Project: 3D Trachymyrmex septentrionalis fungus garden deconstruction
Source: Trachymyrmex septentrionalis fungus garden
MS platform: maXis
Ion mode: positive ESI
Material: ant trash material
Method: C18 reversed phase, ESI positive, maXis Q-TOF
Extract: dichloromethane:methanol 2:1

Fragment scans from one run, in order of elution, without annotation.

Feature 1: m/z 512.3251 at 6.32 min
(117.0940,1); (133.0869,9); (134.0898,1); (177.1141,8); (184.0765,4); (199.0991,1); (221.1381,1); (256.2584,1); (283.1765,3); (309.1905,1); (317.2049,2); (327.2028,2); (331.1739,1); (463.2525,1); (481.2596,1); (509.8153,2); (510.3472,1); (512.3239,100)

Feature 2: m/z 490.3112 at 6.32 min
(102.0689,2); (133.0872,7); (144.0792,1); (157.0956,1); (177.1120,6); (178.1143,1); (188.1032,2); (195.1264,1); (221.1396,2); (265.1602,1); (283.1817,2); (331.1714,1); (406.2179,1); (479.2411,1); (481.2620,2); (482.2696,1); (487.3027,2); (490.3110,100)

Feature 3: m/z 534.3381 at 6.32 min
(133.0862,11); (134.0893,1); (175.0940,1); (177.1117,7); (179.1206,1); (184.0747,9); (185.0750,1); (188.1004,1); (210.1130,2); (221.1395,4); (259.1110,1); (283.1887,1); (317.2125,2); (331.1755,2); (481.2699,1); (525.2887,3); (531.8316,1); (534.3380,100)

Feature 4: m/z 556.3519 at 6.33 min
(133.0886,18); (173.1299,4); (175.1004,6); (177.1115,25); (195.1280,5); (221.1382,5); (249.1746,3); (253.1885,4); (263.1566,4); (265.1573,6); (269.1907,5); (283.1726,13); (317.2097,5); (347.1762,4); (425.3445,3); (497.2902,9); (499.2950,4); (556.3524,100)

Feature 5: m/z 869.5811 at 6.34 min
(497.2909,1); (869.5815,100)

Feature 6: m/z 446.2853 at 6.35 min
(133.0866,8); (134.0920,1); (177.1112,7); (178.1136,1); (191.1094,1); (196.1071,1); (221.1377,3); (231.1372,2); (239.1494,4); (265.1589,1); (283.1759,2); (327.2024,1); (407.2916,3); (437.2555,2); (438.2444,1); (443.2735,2); (444.3044,2); (446.2852,100)

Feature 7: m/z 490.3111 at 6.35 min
(133.0870,10); (144.0782,1); (166.0932,1); (177.1124,9); (179.1072,1); (188.1057,1); (210.1178,1); (221.1354,2); (283.1696,2); (287.1458,1); (303.2352,1); (403.2085,1); (419.2240,1); (481.2661,1); (487.2989,2); (487.8040,4); (488.3040,1); (490.3112,100)

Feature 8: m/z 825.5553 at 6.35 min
(497.2851,1); (825.5552,100)

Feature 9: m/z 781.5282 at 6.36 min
(781.5286,100)

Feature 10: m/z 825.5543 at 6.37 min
(825.5548,100)

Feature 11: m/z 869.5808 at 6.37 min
(133.0866,1); (869.5814,100)

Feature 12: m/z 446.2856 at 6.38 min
(133.0904,9); (134.0903,4); (158.0791,4); (159.0863,8); (177.1122,7); (186.0771,26); (187.0804,18); (188.0818,12); (202.0682,4); (275.1063,10); (283.1722,4); (397.3132,7); (398.3180,8); (415.3189,6); (443.2954,29); (443.7833,7); (444.3037,24); (446.2818,100)

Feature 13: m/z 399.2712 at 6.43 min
(231.0844,14); (232.0881,1); (341.2654,4); (342.2700,1); (399.2707,100)

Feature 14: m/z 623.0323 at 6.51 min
(269.9359,5); (287.9475,6); (289.9427,7); (290.9272,5); (331.9525,9); (351.9619,7); (393.9697,22); (395.9658,5); (413.9768,12); (415.9721,14); (455.9855,20); (457.9812,6); (475.9929,23); (477.9879,40); (540.0062,96); (541.0080,11); (558.0173,34); (623.0325,100)

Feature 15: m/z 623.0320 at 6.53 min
(287.9512,5); (289.9458,7); (331.9524,13); (333.9477,4); (351.9609,5); (373.9668,6); (393.9693,21); (395.9662,5); (413.9767,15); (415.9723,11); (455.9875,17); (457.9839,6); (475.9931,20); (477.9901,37); (540.0045,99); (541.0078,14); (558.0152,28); (623.0316,100)

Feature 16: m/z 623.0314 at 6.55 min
(289.9429,6); (290.9273,4); (331.9546,12); (351.9606,10); (373.9650,5); (393.9704,25); (413.9780,12); (415.9735,14); (455.9880,21); (457.9840,6); (475.9938,26); (477.9893,39); (478.9816,4); (540.0065,94); (541.0061,12); (558.0168,35); (559.0233,4); (623.0324,100)

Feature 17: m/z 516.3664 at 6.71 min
(106.0538,5); (107.0873,8); (121.1066,5); (144.1008,6); (147.1208,8); (155.0866,5); (157.0987,10); (161.0988,4); (173.0962,22); (174.0990,6); (175.1137,19); (191.1018,6); (199.1458,6); (202.1091,6); (236.1494,100); (237.1519,8); (497.4021,4); (514.4099,18)

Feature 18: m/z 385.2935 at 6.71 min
(121.1044,8); (147.0827,5); (151.0793,4); (159.1187,4); (160.0931,6); (162.9745,5); (179.1429,5); (202.1053,6); (205.1655,5); (217.1332,5); (229.1170,4); (235.0337,4); (251.0438,4); (310.3432,6); (353.2626,5); (356.6975,7); (383.2050,5); (385.2897,100)

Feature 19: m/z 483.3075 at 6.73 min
(163.0743,46); (201.0903,13); (283.1675,13); (301.1393,9); (309.2177,18); (311.1963,8); (325.2121,8); (326.2180,6); (327.2278,7); (339.2309,5); (341.1694,6); (423.2502,73); (424.2515,18); (437.3006,42); (438.3070,16); (451.2801,7); (465.2969,12); (483.3065,100)

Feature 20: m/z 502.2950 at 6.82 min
(107.0512,36); (119.0879,15); (126.0205,63); (133.1008,32); (161.1296,32); (173.1382,19); (187.1501,24); (189.1628,25); (201.1642,21); (236.1499,18); (255.2062,17); (271.2416,100); (319.1087,16); (351.2340,14); (375.1683,35); (378.2420,19); (396.2534,44); (499.3013,17)

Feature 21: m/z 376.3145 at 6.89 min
(102.0941,70); (123.1185,19); (124.1201,9); (140.1421,8); (145.0534,6); (155.0863,4); (157.1030,13); (163.0400,4); (202.1084,23); (284.1846,6); (302.1936,52); (311.2921,68); (312.2930,11); (341.2400,9); (368.3527,100); (369.3543,17); (370.3512,9); (376.3179,57)

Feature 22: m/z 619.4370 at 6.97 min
(289.9417,5); (290.9240,5); (311.9443,4); (331.9542,9); (351.9592,9); (393.9700,22); (395.9646,5); (413.9761,14); (415.9722,14); (455.9852,21); (457.9776,7); (475.9948,24); (477.9888,40); (478.9862,4); (540.0052,100); (541.0067,8); (558.0146,35); (619.4378,90)

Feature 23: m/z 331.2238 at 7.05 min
(105.0663,8); (109.1028,7); (131.0874,10); (142.9411,6); (145.0558,6); (161.0690,6); (162.0890,6); (173.0971,6); (194.1893,5); (201.0274,7); (202.1176,11); (213.1032,6); (225.0599,7); (237.0582,6); (277.0959,9); (311.2981,9); (312.2953,7); (331.2215,100)

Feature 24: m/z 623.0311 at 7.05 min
(287.9473,5); (289.9439,6); (291.9382,4); (331.9533,13); (351.9619,8); (353.9572,5); (393.9703,19); (413.9768,14); (415.9718,14); (455.9857,18); (457.9812,6); (475.9923,22); (477.9892,32); (478.9844,4); (540.0057,92); (541.0078,12); (558.0157,33); (623.0315,100)

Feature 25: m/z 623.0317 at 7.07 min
(269.9366,5); (289.9449,7); (331.9524,13); (333.9480,4); (351.9604,9); (373.9654,5); (393.9688,22); (413.9749,16); (415.9742,14); (455.9856,21); (457.9805,6); (475.9908,23); (477.9897,38); (478.9886,4); (540.0060,100); (541.0082,11); (558.0147,36); (623.0318,99)

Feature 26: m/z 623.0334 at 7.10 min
(269.9386,5); (289.9429,7); (290.9277,6); (331.9539,12); (351.9616,7); (353.9586,5); (393.9701,23); (413.9782,17); (415.9719,14); (455.9864,22); (457.9822,9); (475.9953,23); (477.9886,37); (478.9897,5); (540.0065,99); (541.0095,14); (558.0168,38); (623.0321,100)

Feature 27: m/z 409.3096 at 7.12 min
(157.1038,8); (171.1174,6); (173.0960,14); (183.1162,8); (185.1341,7); (195.1168,7); (197.1329,6); (211.1485,21); (213.1277,18); (224.1540,7); (227.1454,7); (241.1586,8); (253.1582,14); (267.1749,30); (268.1818,100); (269.1874,30); (363.2695,7); (409.3085,58)

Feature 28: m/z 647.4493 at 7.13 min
(175.1080,5); (195.1015,22); (196.1025,5); (209.1154,9); (247.1308,100); (248.1336,9); (251.1265,36); (252.1294,6); (261.1484,5); (317.2056,13); (318.2144,12); (335.2155,9); (351.2151,15); (353.2302,5); (369.2011,4); (547.3658,7); (644.4154,6); (645.4353,13)

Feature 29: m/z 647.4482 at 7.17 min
(175.1108,8); (176.1121,5); (195.0992,25); (209.1127,12); (219.1372,6); (247.1304,100); (248.1353,15); (249.1331,6); (251.1268,28); (261.1493,6); (281.1378,11); (317.2047,9); (319.2257,7); (351.2111,10); (353.2248,6); (491.3326,5); (645.4127,6); (647.4446,10)

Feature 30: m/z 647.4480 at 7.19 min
(175.1095,6); (195.0959,14); (205.1215,8); (209.1134,10); (219.1347,8); (247.1296,100); (248.1342,19); (251.1254,26); (252.1317,5); (261.1468,10); (281.1352,25); (282.1420,7); (317.2066,9); (318.2151,8); (335.2137,8); (351.2129,10); (353.2332,6); (647.4507,13)

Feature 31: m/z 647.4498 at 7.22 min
(175.1140,5); (195.0981,6); (209.1150,9); (219.1368,6); (234.1260,5); (247.1313,100); (248.1325,17); (251.1246,21); (252.1330,4); (281.1371,21); (282.1375,5); (293.2011,6); (335.2113,4); (351.2141,8); (353.2307,5); (419.3097,4); (645.4402,5); (647.4464,16)

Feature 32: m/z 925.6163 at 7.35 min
(313.1788,2); (325.2155,4); (339.2295,3); (355.2226,3); (375.3043,1); (379.3332,2); (438.3138,1); (465.2992,2); (467.3108,15); (468.3159,5); (469.3181,1); (479.2994,1); (481.2904,100); (482.2939,32); (483.3011,9); (484.3093,1); (499.3374,2); (922.0098,1)

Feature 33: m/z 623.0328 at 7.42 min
(269.9362,5); (289.9427,6); (331.9534,14); (351.9596,8); (393.9718,21); (395.9672,4); (413.9765,14); (415.9733,14); (455.9858,17); (457.9813,6); (475.9941,22); (477.9893,33); (478.9872,5); (540.0066,100); (541.0095,12); (558.0174,31); (559.0182,4); (623.0322,100)

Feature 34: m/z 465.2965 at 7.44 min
(95.0866,3); (109.1005,3); (121.1029,2); (123.1196,3); (235.1925,1); (299.0776,2); (311.2893,2); (318.2592,2); (368.3488,6); (429.2750,58); (430.2800,20); (431.2789,3); (447.1988,2); (447.2852,100); (448.2908,34); (449.2947,6); (463.3163,2); (465.2962,16)

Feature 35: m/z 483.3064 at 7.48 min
(149.0565,2); (230.1303,2); (268.3082,1); (283.2639,1); (284.1841,1); (293.2153,1); (355.2238,5); (356.2287,2); (357.2378,50); (358.2456,9); (359.2384,1); (453.3597,1); (465.2950,4); (480.5536,5); (481.2890,4); (481.3253,3); (481.5475,4); (483.3059,100)

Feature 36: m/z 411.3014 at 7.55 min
(157.1013,1); (197.1071,4); (198.1147,17); (199.1206,3); (211.1229,3); (225.1363,2); (228.1618,1); (254.1741,2); (267.1855,4); (268.1914,2); (269.1949,1); (337.2274,3); (340.2148,3); (355.2370,10); (356.2422,1); (393.2905,20); (394.2926,6); (411.3000,100)

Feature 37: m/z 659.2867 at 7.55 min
(103.0774,5); (123.1186,6); (142.0755,5); (145.1004,8); (184.0701,6); (184.1690,6); (202.1100,8); (218.0759,5); (227.1418,6); (234.0886,5); (235.1225,5); (247.0977,5); (251.1324,5); (263.1257,5); (265.1076,7); (312.3630,32); (333.2427,5); (659.2865,100)

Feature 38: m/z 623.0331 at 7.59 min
(269.9375,5); (287.9482,5); (289.9441,7); (291.9411,5); (331.9528,9); (351.9572,6); (393.9706,22); (413.9754,12); (415.9721,14); (455.9865,16); (457.9845,6); (475.9939,17); (477.9883,35); (478.9853,4); (540.0059,95); (541.0109,12); (558.0168,33); (623.0322,100)

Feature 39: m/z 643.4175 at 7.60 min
(184.0721,28); (195.1053,12); (207.1003,13); (221.1136,15); (222.1182,16); (247.0974,57); (247.1320,100); (248.1044,33); (261.1426,19); (263.1231,21); (333.2015,12); (345.2346,27); (347.1780,17); (525.3146,14); (543.3229,17); (544.3268,14); (641.4045,15); (643.4130,19)

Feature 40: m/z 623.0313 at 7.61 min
(269.9387,6); (289.9420,8); (331.9556,11); (351.9572,9); (353.9561,6); (393.9694,20); (413.9784,12); (415.9733,15); (455.9872,25); (457.9846,8); (475.9935,24); (477.9901,45); (478.9844,7); (540.0065,100); (541.0089,12); (558.0164,34); (559.0201,6); (623.0317,94)

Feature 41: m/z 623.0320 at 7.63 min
(287.9476,4); (289.9422,7); (331.9536,13); (333.9505,5); (351.9593,10); (353.9557,5); (393.9703,23); (413.9756,14); (415.9724,14); (455.9881,20); (457.9834,8); (475.9933,23); (477.9892,40); (478.9905,5); (540.0051,100); (541.0056,13); (558.0169,36); (623.0320,92)

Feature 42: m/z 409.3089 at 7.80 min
(155.0870,23); (157.1027,29); (171.1185,30); (173.0964,56); (183.1168,38); (187.1120,52); (191.1079,52); (195.1181,24); (197.1336,39); (215.1433,42); (217.1218,26); (223.1488,29); (225.1649,22); (249.1639,28); (265.1587,22); (267.1741,59); (369.2380,22); (409.3084,100)

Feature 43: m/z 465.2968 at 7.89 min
(123.1171,2); (131.0463,4); (202.1128,2); (237.0724,2); (251.1293,2); (314.0965,2); (355.2111,2); (357.2404,49); (358.2425,8); (359.2503,3); (368.3559,4); (375.2479,4); (417.2731,3); (421.2548,2); (432.2950,5); (449.3051,2); (463.2760,4); (465.2979,100)

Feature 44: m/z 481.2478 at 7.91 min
(186.1425,2); (191.1783,2); (213.1240,3); (256.3036,3); (274.1261,2); (275.0761,5); (276.0829,4); (284.3338,2); (293.0894,3); (311.2986,3); (337.2560,2); (355.2219,6); (422.2383,3); (425.1849,17); (426.1921,4); (463.3234,5); (479.2812,7); (481.2475,100)

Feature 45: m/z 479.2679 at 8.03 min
(95.0876,2); (102.0889,2); (147.1089,2); (172.2051,3); (179.1524,3); (182.1945,2); (219.1719,2); (227.1434,3); (228.2678,4); (253.0512,2); (256.2990,5); (257.3085,5); (284.3268,2); (364.1794,2); (437.2818,3); (439.3019,4); (477.2416,2); (479.2651,100)

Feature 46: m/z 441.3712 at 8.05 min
(105.0660,9); (109.1013,9); (121.0663,16); (121.0980,12); (123.1154,9); (144.1042,9); (147.1148,9); (149.0968,17); (149.1328,10); (159.1156,9); (163.1452,13); (171.1146,10); (173.1325,17); (187.1107,8); (187.1496,9); (301.2481,14); (439.3107,8); (441.3698,100)

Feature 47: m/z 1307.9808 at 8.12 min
(451.3175,100); (452.3206,32); (453.3243,5); (469.3282,23); (470.3310,7); (471.3330,1); (492.3418,1); (879.6492,4); (880.6552,4)

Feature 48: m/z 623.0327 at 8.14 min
(287.9492,5); (289.9413,7); (329.9578,5); (331.9529,11); (351.9570,11); (393.9719,22); (413.9752,14); (415.9723,15); (455.9870,20); (457.9817,7); (475.9940,17); (477.9878,40); (540.0060,100); (541.0101,12); (558.0158,37); (559.0208,6); (620.7051,10); (623.0320,97)

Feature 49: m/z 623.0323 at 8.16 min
(289.9449,5); (290.9294,5); (331.9544,10); (351.9604,6); (353.9552,5); (393.9692,22); (413.9781,13); (415.9723,11); (455.9867,17); (457.9797,7); (475.9929,21); (477.9887,38); (478.9850,4); (540.0053,95); (541.0088,9); (558.0162,34); (620.7036,7); (623.0316,100)

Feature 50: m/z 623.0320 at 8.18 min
(269.9385,5); (287.9471,4); (289.9436,7); (331.9543,13); (351.9588,11); (353.9585,6); (393.9710,27); (395.9645,5); (413.9770,14); (415.9729,15); (455.9864,21); (457.9839,7); (475.9946,25); (477.9885,41); (540.0057,100); (541.0085,14); (558.0167,39); (623.0322,98)

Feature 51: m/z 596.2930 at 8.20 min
(163.1156,1); (239.0961,1); (266.9964,1); (285.0128,1); (441.2169,2); (497.2775,7); (498.2783,2); (592.6729,7); (593.6782,26); (594.6248,1); (594.6817,9); (596.2928,100)

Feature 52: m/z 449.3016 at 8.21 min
(107.0500,32); (109.1027,44); (145.0994,24); (187.0391,37); (189.0918,37); (200.2364,32); (251.1407,37); (275.1604,28); (368.3490,26); (377.2485,40); (409.3113,50); (416.4036,26); (431.2985,42); (433.3115,31); (447.2852,44); (447.3413,35); (447.3727,62); (449.2976,100)

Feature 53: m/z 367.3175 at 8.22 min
(113.0589,5); (133.1048,6); (151.1464,5); (175.1539,7); (179.0452,6); (185.1283,5); (227.1357,5); (229.1113,6); (247.2054,5); (253.1530,6); (296.1771,5); (296.2104,4); (322.3418,17); (329.3206,5); (349.2691,5); (350.2254,4); (365.2625,8); (367.3170,100)

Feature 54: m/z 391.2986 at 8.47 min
(123.1163,9); (149.0230,10); (171.1204,7); (173.0951,8); (174.1032,6); (181.1022,6); (183.1182,10); (195.1172,9); (197.1309,12); (211.1493,7); (214.1325,7); (223.1474,7); (224.1525,6); (253.1587,24); (267.1738,11); (268.1836,100); (269.1869,18); (391.2991,27)

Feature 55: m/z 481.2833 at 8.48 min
(480.5489,11); (481.2830,100); (481.5550,3)

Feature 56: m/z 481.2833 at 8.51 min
(228.2687,1); (256.3045,1); (257.2998,1); (275.1145,1); (466.4943,1); (479.3164,1); (479.3569,1); (481.2834,100)

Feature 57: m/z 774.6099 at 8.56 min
(184.0742,50); (205.1955,15); (247.2450,13); (259.2409,49); (276.2679,94); (277.2532,45); (282.2782,47); (294.2786,100); (295.2784,19); (300.2886,57); (301.2952,16); (312.2890,14); (410.3641,11); (558.5216,18); (576.5322,38); (577.5389,17); (594.5438,45); (595.5493,30)

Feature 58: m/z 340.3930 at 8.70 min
(96.0453,1); (128.1092,1); (149.1378,1); (165.1720,1); (170.1603,1); (311.3588,1); (338.3414,13); (340.3925,100)

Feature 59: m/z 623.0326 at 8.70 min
(289.9432,6); (329.9574,4); (331.9533,10); (333.9478,5); (351.9599,11); (393.9722,20); (413.9768,16); (415.9729,15); (455.9874,17); (457.9821,7); (475.9927,24); (477.9889,37); (478.9898,5); (540.0055,100); (541.0110,12); (558.0152,31); (620.7060,19); (623.0323,94)

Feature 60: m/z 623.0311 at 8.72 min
(287.9468,5); (289.9417,7); (290.9247,4); (331.9517,10); (351.9602,9); (353.9551,4); (393.9688,20); (413.9734,13); (415.9726,11); (455.9867,19); (457.9837,5); (475.9945,20); (477.9886,36); (540.0054,98); (541.0086,11); (558.0154,33); (620.7062,17); (623.0316,100)

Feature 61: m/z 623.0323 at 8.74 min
(269.9372,4); (289.9425,7); (331.9525,9); (351.9580,8); (353.9535,4); (393.9708,18); (413.9760,14); (415.9723,13); (455.9861,16); (457.9806,6); (475.9916,21); (477.9886,32); (540.0055,97); (541.0117,11); (558.0152,32); (559.0161,4); (620.7072,17); (623.0305,100)

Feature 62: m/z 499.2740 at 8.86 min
(95.0891,9); (101.0759,7); (122.0689,8); (158.1528,7); (173.1340,7); (213.1089,7); (268.3029,7); (279.0903,8); (307.2625,7); (326.3370,9); (426.3205,7); (455.3276,10); (456.3304,7); (496.5540,17); (497.3964,7); (497.5174,7); (497.5524,12); (499.2758,100)

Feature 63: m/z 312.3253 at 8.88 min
(95.0874,2); (97.1017,2); (98.0997,1); (111.1190,1); (112.1101,1); (126.1302,1); (144.1349,1); (194.1901,1); (196.2082,1); (212.2382,1); (224.2373,1); (238.2500,1); (252.2691,1); (294.3145,15); (295.3205,4); (310.3071,1); (312.3244,100)

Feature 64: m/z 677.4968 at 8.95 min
(124.9995,2); (139.0274,1); (184.0739,30); (185.0871,1); (231.0849,4); (264.2370,1); (393.3058,1); (395.2677,1); (397.2208,1); (397.2579,7); (398.2614,2); (415.2644,9); (416.2681,4); (619.4829,2); (674.5054,3); (675.4211,6); (675.5156,9); (677.4945,100)

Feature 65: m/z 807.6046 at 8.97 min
(415.2958,100); (416.2990,33); (417.3027,4); (433.3062,37); (434.3095,12); (435.3109,2); (456.3245,2)

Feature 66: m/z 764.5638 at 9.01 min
(184.0736,2); (191.1435,1); (219.1790,1); (282.3191,1); (283.2581,1); (317.2073,1); (334.2692,1); (336.2218,1); (377.3314,1); (463.3089,1); (496.3127,1); (584.4847,1); (746.5469,1); (762.5201,1); (764.5652,100)

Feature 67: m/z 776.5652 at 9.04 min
(184.0734,3); (346.2708,1); (355.0639,1); (363.2145,1); (496.3224,1); (524.3157,1); (596.4976,1); (776.5646,100)

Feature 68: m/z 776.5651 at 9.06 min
(184.0742,2); (346.2690,1); (347.2866,1); (496.3238,1); (506.3071,1); (614.5080,1); (776.5649,100)

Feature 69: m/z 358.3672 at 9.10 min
(100.1214,2); (110.1052,3); (114.1294,3); (121.1003,3); (125.0599,2); (149.1331,3); (268.2972,3); (282.3142,71); (283.3196,18); (284.3302,100); (285.3331,17); (286.3310,3); (310.3412,4); (355.4114,11); (356.2817,3); (356.3448,2); (356.4156,31); (358.3675,15)

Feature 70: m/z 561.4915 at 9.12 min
(95.0876,3); (107.0872,2); (109.1030,3); (121.1031,2); (133.1020,2); (135.1180,2); (147.1187,2); (149.1345,2); (161.1334,2); (245.2260,3); (250.2528,9); (251.2567,2); (262.2528,100); (263.2558,22); (264.2596,2); (280.2638,18); (281.2662,5); (559.4918,2)

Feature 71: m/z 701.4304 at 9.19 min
(95.0880,1); (101.0743,1); (109.1051,1); (115.0895,1); (140.0362,1); (163.1448,1); (275.1103,2); (276.1078,1); (309.2823,1); (495.2647,1); (522.5240,1); (600.5038,1); (613.5444,1); (631.4980,1); (697.5261,2); (698.5233,2); (699.5284,2); (701.4310,100)

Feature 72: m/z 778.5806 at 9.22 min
(184.0728,1); (348.2841,1); (443.2999,1); (496.3297,1); (497.3276,1); (774.6135,1); (778.5804,100)

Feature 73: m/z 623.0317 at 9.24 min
(289.9443,7); (331.9560,12); (351.9612,8); (353.9576,5); (393.9702,23); (413.9762,16); (415.9724,12); (455.9887,21); (457.9824,5); (475.9937,22); (477.9883,38); (478.9850,5); (540.0062,92); (541.0081,12); (558.0157,31); (559.0215,5); (620.7078,19); (623.0312,100)

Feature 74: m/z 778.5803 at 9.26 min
(184.0730,1); (219.1749,2); (348.2869,1); (496.3257,2); (598.5162,1); (774.6290,1); (775.6183,1); (778.5809,100)
